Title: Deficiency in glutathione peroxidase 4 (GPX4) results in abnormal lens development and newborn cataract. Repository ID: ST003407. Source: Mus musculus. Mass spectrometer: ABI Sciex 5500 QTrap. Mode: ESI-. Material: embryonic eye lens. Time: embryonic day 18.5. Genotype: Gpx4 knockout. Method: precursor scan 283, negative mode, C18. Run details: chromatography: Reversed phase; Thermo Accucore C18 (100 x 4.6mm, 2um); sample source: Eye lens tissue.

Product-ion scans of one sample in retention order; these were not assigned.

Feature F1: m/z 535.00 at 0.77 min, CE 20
534.95   1.00
514.92   0.30
474.90   0.25
390.95   0.24
370.99   0.21
494.95   0.21
331.00   0.20
454.98   0.20
327.01   0.19
434.92   0.16

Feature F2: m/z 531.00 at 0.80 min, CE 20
530.95   1.00
510.91   0.52
340.95   0.47
346.96   0.31
366.95   0.26
386.99   0.25
490.92   0.25
470.90   0.24
451.00   0.22
426.90   0.20

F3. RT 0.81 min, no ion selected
428.70   1.00
623.00   0.60

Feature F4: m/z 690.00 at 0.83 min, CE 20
689.80   1.00
446.70   0.75
376.95   0.50
360.88   0.44
387.90   0.42
477.01   0.42
324.02   0.39
338.03   0.39
669.93   0.39
464.96   0.36

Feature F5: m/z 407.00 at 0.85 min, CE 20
406.91   1.00
292.89   0.96
310.90   0.68
274.87   0.64
366.94   0.27
306.99   0.26
327.00   0.23
388.86   0.22
386.96   0.20
302.94   0.16

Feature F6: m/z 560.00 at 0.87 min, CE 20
513.79   1.00
559.97   1.00
519.92   0.92
539.98   0.88
459.99   0.67
439.93   0.58
223.02   0.50
397.98   0.42
216.98   0.33
319.99   0.33

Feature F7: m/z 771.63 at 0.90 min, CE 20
647.90   1.00
578.99   0.56
501.96   0.54
511.62   0.54
378.02   0.50
432.92   0.50
361.16   0.46
771.91   0.46
374.00   0.44
555.87   0.44

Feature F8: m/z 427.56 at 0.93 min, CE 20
427.93   1.00
169.00   0.26
171.01   0.26
303.97   0.26
187.01   0.24
153.05   0.23
381.76   0.23
363.91   0.20
200.20   0.18
407.87   0.18

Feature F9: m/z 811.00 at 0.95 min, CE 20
492.85   1.00
586.91   1.00
484.89   0.97
620.95   0.92
810.85   0.79
494.91   0.69
456.87   0.64
476.95   0.62
606.86   0.62
650.96   0.59

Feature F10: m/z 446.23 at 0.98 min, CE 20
445.93   1.00
171.04   0.68
386.11   0.50
406.02   0.44
301.96   0.34
353.96   0.32
365.94   0.31
180.97   0.26
208.96   0.26
330.29   0.25

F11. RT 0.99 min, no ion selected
447.10   1.00
457.00   0.50

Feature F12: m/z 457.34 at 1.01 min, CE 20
416.92   1.00
436.93   0.62
396.95   0.58
332.99   0.51
353.02   0.48
356.94   0.45
377.00   0.42
312.97   0.41
373.01   0.39
355.14   0.25
